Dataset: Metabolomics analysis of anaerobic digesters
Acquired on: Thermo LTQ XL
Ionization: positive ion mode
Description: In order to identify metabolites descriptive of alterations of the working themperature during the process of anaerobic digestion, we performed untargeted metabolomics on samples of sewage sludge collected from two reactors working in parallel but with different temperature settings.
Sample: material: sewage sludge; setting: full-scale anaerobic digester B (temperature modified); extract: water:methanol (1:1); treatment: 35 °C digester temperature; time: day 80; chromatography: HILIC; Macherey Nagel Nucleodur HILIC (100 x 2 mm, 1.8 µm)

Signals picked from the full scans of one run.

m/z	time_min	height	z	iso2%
445.788	8.19	2.5e4	-	-
59.061	8.19	2.3e4	-	-
330.238	8.19	1.8e4	-	-
346.233	8.19	1.7e4	-	-
434.790	8.19	1.6e4	-	-
424.326	8.19	9.9e3	-	-
466.216	8.19	9.7e3	-	-
590.425	8.19	9.0e3	-	-
409.258	8.20	2.5e4	2	-
268.097	8.20	1.7e4	-	-
400.254	8.20	1.0e4	-	-
87.091	8.20	9.1e3	-	-
309.099	8.20	8.1e3	-	-
445.287	8.22	5.2e4	2	-
419.724	8.22	1.3e4	-	-
237.123	8.22	1.3e4	-	-
207.159	8.22	1.2e4	-	-
455.752	8.23	3.3e4	-	-
325.072	8.23	1.4e4	-	-
449.796	8.23	1.0e4	-	-
67.029	8.23	8.7e3	-	-
60.044	8.24	3.8e5	-	-
204.141	8.26	1.2e4	-	-
456.804	8.26	1.1e4	-	-
114.091	8.27	1.8e4	-	-
411.321	8.27	1.2e4	-	-
444.280	8.27	1.0e4	-	-
643.952	8.27	9.3e3	-	-
247.209	8.27	9.2e3	-	-
458.296	8.27	8.0e3	-	-
290.268	8.29	1.0e4	-	-
166.112	8.29	9.9e3	-	-
212.086	8.29	9.5e3	-	-
432.731	8.29	9.5e3	-	-
64.015	8.30	3.7e5	-	-
441.737	8.30	1.6e4	-	-
286.105	8.30	1.3e4	-	-
73.076	8.30	1.0e4	-	-
254.156	8.30	8.8e3	-	-
158.153	8.30	8.3e3	-	-
456.254	8.32	9.6e3	-	-
446.339	8.32	9.5e3	-	-
126.127	8.32	8.9e3	-	-
431.272	8.33	2.7e4	2	-
253.085	8.33	2.0e4	-	-
104.992	8.33	1.6e4	-	-
263.178	8.33	9.4e3	-	-
467.300	8.35	4.5e4	2	-
507.327	8.35	1.5e4	-	-
614.428	8.35	1.4e4	-	-
478.267	8.35	1.3e4	-	-
643.448	8.35	1.1e4	-	-
493.822	8.35	1.0e4	-	-
364.091	8.35	9.8e3	-	-
488.229	8.36	8.7e3	-	-
81.987	8.38	2.4e4	-	-
165.113	8.39	2.0e5	1	-
165.109	8.39	1.0e5	1	-
109.076	8.39	1.7e4	-	-
286.120	8.39	1.4e4	-	-
483.357	8.39	9.7e3	-	-
231.170	8.41	1.3e5	1	-
477.765	8.41	2.8e4	-	-
178.125	8.41	1.8e4	-	-
326.067	8.41	1.1e4	-	-
111.091	8.41	1.1e4	-	-
585.908	8.41	8.3e3	-	-
60.044	8.42	3.6e5	-	-
333.042	8.42	8.9e4	1	-
166.106	8.42	7.1e4	-	-
685.485	8.42	1.5e4	-	-
614.929	8.42	1.2e4	-	-
164.049	8.42	9.4e3	-	-
350.207	8.42	8.8e3	-	-
401.275	8.42	8.2e3	-	-
64.015	8.44	3.2e5	1	-
118.086	8.44	6.7e4	-	-
499.778	8.44	3.6e4	-	-
268.097	8.44	1.9e4	-	-
524.305	8.44	8.9e3	-	-
146.093	8.45	1.5e4	-	-
510.242	8.45	1.2e4	-	-
649.414	8.47	9.0e3	-	-
489.313	8.48	5.0e4	2	-
104.992	8.48	2.5e4	-	-
585.407	8.48	1.4e4	-	-
166.115	8.48	8.8e3	-	-
107.055	8.48	8.8e3	-	-
401.275	8.48	8.4e3	-	-
64.015	8.50	3.5e5	-	-
453.285	8.50	2.6e4	2	-
556.386	8.50	1.9e4	2	-
500.279	8.50	1.7e4	2	-
527.365	8.50	1.4e4	-	-
309.098	8.50	1.2e4	-	-
79.989	8.51	4.1e5	-	-
350.068	8.51	5.5e4	-	-
268.103	8.51	1.9e4	-	-
463.749	8.51	1.8e4	-	-
607.420	8.51	1.4e4	-	-
330.263	8.51	1.1e4	-	-
391.284	8.51	1.1e4	-	-
286.107	8.53	1.6e4	-	-
243.287	8.53	9.9e3	-	-
314.280	8.53	9.5e3	-	-
370.997	8.54	2.0e4	-	-
202.180	8.54	1.1e4	-	-
60.044	8.56	3.4e5	-	-
117.113	8.56	9.3e4	-	-
286.121	8.56	1.4e4	-	-
511.326	8.57	4.8e4	2	-
153.089	8.57	4.2e4	-	-
355.023	8.57	1.2e4	-	-
306.263	8.57	9.0e3	-	-
199.180	8.59	8.0e3	-	-
521.790	8.60	3.0e4	2	-
205.097	8.60	1.3e4	-	-
532.255	8.60	1.3e4	-	-
325.072	8.60	1.2e4	-	-
527.867	8.60	8.1e3	-	-
475.298	8.62	2.0e4	2	-
554.268	8.62	1.1e4	-	-
382.028	8.62	8.5e3	-	-
332.218	8.63	2.4e4	-	-
286.122	8.63	1.4e4	-	-
164.106	8.65	1.5e4	-	-
155.087	8.66	1.5e4	-	-
600.412	8.66	1.0e4	-	-
81.044	8.66	9.6e3	-	-
64.015	8.68	3.8e5	-	-
497.813	8.68	1.1e4	-	-
143.048	8.68	1.1e4	-	-
83.060	8.68	9.4e3	-	-
335.037	8.68	8.1e3	-	-
533.339	8.69	4.1e4	2	-
485.762	8.69	1.6e4	2	-
73.076	8.69	1.0e4	-	-
590.425	8.69	8.0e3	-	-
166.086	8.71	8.7e4	-	-
316.223	8.71	3.3e4	-	-
543.804	8.71	2.6e4	2	-
479.277	8.72	1.4e4	-	-
519.324	8.74	2.0e4	-	-
286.106	8.74	1.5e4	-	-
507.775	8.74	1.3e4	-	-
114.091	8.74	1.2e4	-	-
497.311	8.75	2.5e4	-	-
126.021	8.77	3.1e4	-	-
571.392	8.77	1.3e4	-	-
77.071	8.77	9.7e3	-	-
518.241	8.77	9.4e3	-	-
387.259	8.78	9.2e3	-	-
576.281	8.80	1.5e4	2	-
540.253	8.80	9.3e3	-	-
167.089	8.80	9.3e3	-	-
318.202	8.81	1.7e4	-	-
266.156	8.81	1.6e4	-	-
519.825	8.81	1.1e4	-	-
98.975	8.81	1.1e4	-	-
611.355	8.81	8.4e3	-	-
165.109	8.83	5.2e4	1	-
217.154	8.83	3.3e4	-	-
565.817	8.83	2.2e4	2	-
60.055	8.83	2.2e4	-	-
555.854	8.83	1.9e4	-	-
153.032	8.84	1.7e4	-	-
114.892	8.87	8.0e3	-	-
165.109	8.89	4.6e4	-	-
555.352	8.89	3.3e4	-	-
391.283	8.89	1.5e4	-	-
306.263	8.89	8.5e3	-	-
354.941	8.89	8.1e3	-	-
129.102	8.90	1.0e4	-	-
532.332	8.90	8.1e3	-	-
140.001	8.92	2.2e5	1	-
235.074	8.92	5.3e4	-	-
587.830	8.92	2.2e4	2	-
529.788	8.92	2.1e4	-	-
598.294	8.92	1.4e4	1	-
217.154	8.92	1.4e4	-	-
273.030	8.92	9.8e3	-	-
60.349	8.92	8.9e3	-	-
577.365	8.93	3.0e4	2	-
164.106	8.93	1.8e4	-	-
384.081	8.93	1.5e4	-	-
541.337	8.95	2.0e4	-	-
96.922	8.96	1.1e4	-	-
373.244	8.98	1.5e4	-	-
330.042	8.98	1.3e4	-	-
124.086	8.98	1.2e4	-	-
288.191	8.98	9.5e3	-	-
181.028	8.99	1.8e5	-	-
325.072	8.99	2.2e4	-	-
288.117	8.99	1.5e4	-	-
112.896	8.99	1.5e4	-	-
237.123	8.99	1.1e4	-	-
165.109	9.01	6.5e4	-	-
286.106	9.01	1.7e4	-	-
286.123	9.01	1.3e4	-	-
132.101	9.02	2.8e5	1	-
114.892	9.02	1.0e4	-	-
563.852	9.02	8.5e3	-	-
599.379	9.04	2.6e4	2	-
609.843	9.04	2.1e4	2	-
268.103	9.04	1.5e4	-	-
199.180	9.04	1.1e4	-	-
199.039	9.05	3.1e4	-	-
241.049	9.05	1.3e4	-	-
463.304	9.05	1.2e4	-	-
391.285	9.05	1.0e4	-	-
81.987	9.07	3.2e4	-	-
114.091	9.07	1.6e4	-	-
435.250	9.07	1.3e4	-	-
563.349	9.07	1.2e4	-	-
595.828	9.07	9.8e3	-	-
123.091	9.08	3.8e5	-	-
158.984	9.08	8.7e3	-	-
620.308	9.10	1.5e4	2	-
233.149	9.11	6.0e4	1	-
162.148	9.11	1.5e4	-	-
96.921	9.11	1.1e4	-	-
701.493	9.11	9.8e3	-	-
621.391	9.13	2.3e4	-	-
642.320	9.13	1.4e4	2	-
77.071	9.13	1.3e4	-	-
124.095	9.13	1.1e4	-	-
309.097	9.13	1.0e4	-	-
207.159	9.13	8.8e3	-	-
81.987	9.14	3.9e4	-	-
86.096	9.14	2.2e4	-	-
631.857	9.14	2.0e4	-	-
573.815	9.14	1.4e4	-	-
585.363	9.14	1.3e4	-	-
606.293	9.14	1.0e4	-	-
291.083	9.14	1.0e4	-	-
286.128	9.14	8.2e3	-	-
302.207	9.16	2.8e4	-	-
268.097	9.16	2.8e4	-	-
326.065	9.16	1.8e4	-	-
105.042	9.16	1.4e4	-	-
596.330	9.16	8.7e3	-	-
247.166	9.16	8.0e3	-	-
132.101	9.17	2.5e5	-	-
524.305	9.19	1.2e4	-	-
114.091	9.19	8.8e3	-	-
455.347	9.20	1.8e4	-	-
642.322	9.20	1.3e4	-	-
165.109	9.23	4.9e4	-	-
200.026	9.23	1.3e4	-	-
621.893	9.25	1.8e4	-	-
288.117	9.25	1.7e4	-	-
391.284	9.25	1.3e4	-	-
370.295	9.25	1.1e4	-	-
170.146	9.25	8.9e3	-	-
193.143	9.25	8.8e3	-	-
66.149	9.25	8.2e3	-	-
140.001	9.26	2.6e5	-	-
203.138	9.26	6.3e4	-	-
319.136	9.26	2.6e4	-	-
335.110	9.26	2.3e4	-	-
112.895	9.26	2.3e4	-	-
275.109	9.26	1.6e4	-	-
86.096	9.26	1.6e4	-	-
654.371	9.26	1.3e4	-	-
359.228	9.26	1.2e4	-	-
523.301	9.28	3.2e4	-	-
325.073	9.28	3.0e4	-	-
479.275	9.28	2.6e4	-	-
607.377	9.28	1.4e4	-	-
206.046	9.28	1.4e4	-	-
146.094	9.28	1.3e4	-	-
643.907	9.28	1.3e4	-	-
617.841	9.28	1.3e4	-	-
98.975	9.28	1.3e4	-	-
632.358	9.28	1.3e4	-	-
105.042	9.28	1.0e4	-	-
268.097	9.29	2.5e4	-	-
133.105	9.29	1.0e4	-	-
120.966	9.31	1.6e5	-	-
180.978	9.31	5.9e4	-	-
653.871	9.31	1.3e4	-	-
138.938	9.32	3.6e4	-	-
182.081	9.32	2.8e4	-	-
664.335	9.32	1.5e4	2	-
198.950	9.32	9.3e3	-	-
643.405	9.34	1.6e4	-	-
686.347	9.34	1.4e4	-	-
306.264	9.34	8.8e3	-	-
223.107	9.34	8.3e3	-	-
675.883	9.35	1.4e4	-	-
120.966	9.37	1.6e5	-	-
363.162	9.37	2.2e4	-	-
200.026	9.37	1.9e4	-	-
286.097	9.37	1.1e4	-	-
178.125	9.38	3.3e4	-	-
179.048	9.38	2.8e4	-	-
204.141	9.38	2.4e4	-	-
297.991	9.38	2.3e4	-	-
60.044	9.40	3.5e5	-	-
218.033	9.40	4.6e4	-	-
379.136	9.40	2.8e4	-	-
665.418	9.40	1.4e4	2	-
338.967	9.40	1.2e4	-	-
170.128	9.41	1.0e5	-	-
354.941	9.41	1.9e4	-	-
398.002	9.41	1.2e4	-	-
286.106	9.43	2.1e4	-	-
179.035	9.43	1.2e4	-	-
676.385	9.44	1.1e4	-	-
629.390	9.44	1.1e4	-	-
165.109	9.46	7.4e4	-	-
330.042	9.46	2.1e4	-	-
256.964	9.46	1.5e4	-	-
262.981	9.46	1.3e4	-	-
237.090	9.46	1.1e4	-	-
288.191	9.46	1.1e4	-	-
286.099	9.46	1.0e4	-	-
83.060	9.46	8.7e3	-	-
60.044	9.47	3.4e5	-	-
123.091	9.47	2.1e5	-	-
325.072	9.47	4.5e4	-	-
77.071	9.47	1.2e4	-	-
158.012	9.49	2.9e4	-	-
316.985	9.49	1.9e4	-	-
324.993	9.49	1.3e4	-	-
320.181	9.49	8.8e3	-	-
146.093	9.50	1.3e4	-	-
708.361	9.50	1.0e4	-	-
183.047	9.50	1.0e4	-	-
158.984	9.50	9.9e3	-	-
180.987	9.50	8.8e3	-	-
60.044	9.52	3.7e5	-	-
256.973	9.52	2.7e4	-	-
304.063	9.52	1.1e4	-	-
651.402	9.52	9.2e3	-	-
222.151	9.52	8.9e3	-	-
114.893	9.52	8.7e3	-	-
136.940	9.53	3.5e5	-	-
88.075	9.53	9.9e4	-	-
196.952	9.53	9.9e4	-	-
326.065	9.53	3.5e4	-	-
112.895	9.53	1.9e4	-	-
150.058	9.53	1.6e4	-	-
309.095	9.53	1.2e4	-	-
324.062	9.53	8.1e3	-	-
287.036	9.55	3.7e4	-	-
423.163	9.55	2.5e4	-	-
207.159	9.55	9.5e3	-	-
407.188	9.55	9.0e3	-	-
246.144	9.55	8.3e3	-	-
708.863	9.55	8.2e3	-	-
96.921	9.56	1.8e4	-	-
687.432	9.56	1.2e4	-	-
223.074	9.56	1.2e4	-	-
455.347	9.56	1.2e4	-	-
411.321	9.56	9.6e3	-	-
480.279	9.56	8.8e3	-	-
164.106	9.58	2.9e4	-	-
212.086	9.58	2.1e4	-	-
346.051	9.58	1.1e4	-	-
288.191	9.58	9.1e3	-	-
218.943	9.59	1.6e4	-	-
219.017	9.61	9.5e4	1	-
325.072	9.61	5.2e4	-	-
219.134	9.61	3.7e4	-	-
384.081	9.61	2.2e4	-	-
345.170	9.61	1.6e4	-	-
364.284	9.61	1.2e4	-	-
673.417	9.61	8.8e3	-	-
60.044	9.62	3.6e5	-	-
268.098	9.62	3.0e4	-	-
294.929	9.62	2.2e4	-	-
254.157	9.62	8.7e3	-	-
720.412	9.62	8.1e3	-	-
158.996	9.64	1.0e5	-	-
348.053	9.64	1.8e4	-	-
511.214	9.64	1.3e4	-	-
324.061	9.64	9.6e3	-	-
290.170	9.64	8.3e3	-	-
326.068	9.65	3.8e4	-	-
240.999	9.65	2.5e4	-	-
430.302	9.65	1.4e4	-	-
709.445	9.65	1.4e4	-	-
451.215	9.65	1.3e4	-	-
98.975	9.65	1.3e4	-	-
288.120	9.65	1.3e4	-	-
145.108	9.65	1.1e4	-	-
382.028	9.65	1.0e4	-	-
478.974	9.65	1.0e4	-	-
278.955	9.67	3.0e4	-	-
467.188	9.67	1.8e4	-	-
306.263	9.67	1.0e4	-	-
66.149	9.67	8.2e3	-	-
165.109	9.68	8.9e4	-	-
203.139	9.68	5.6e4	-	-
200.026	9.68	1.7e4	-	-
136.941	9.68	1.4e4	-	-
158.986	9.68	8.2e3	-	-
60.044	9.69	3.8e5	-	-
120.966	9.69	1.9e5	-	-
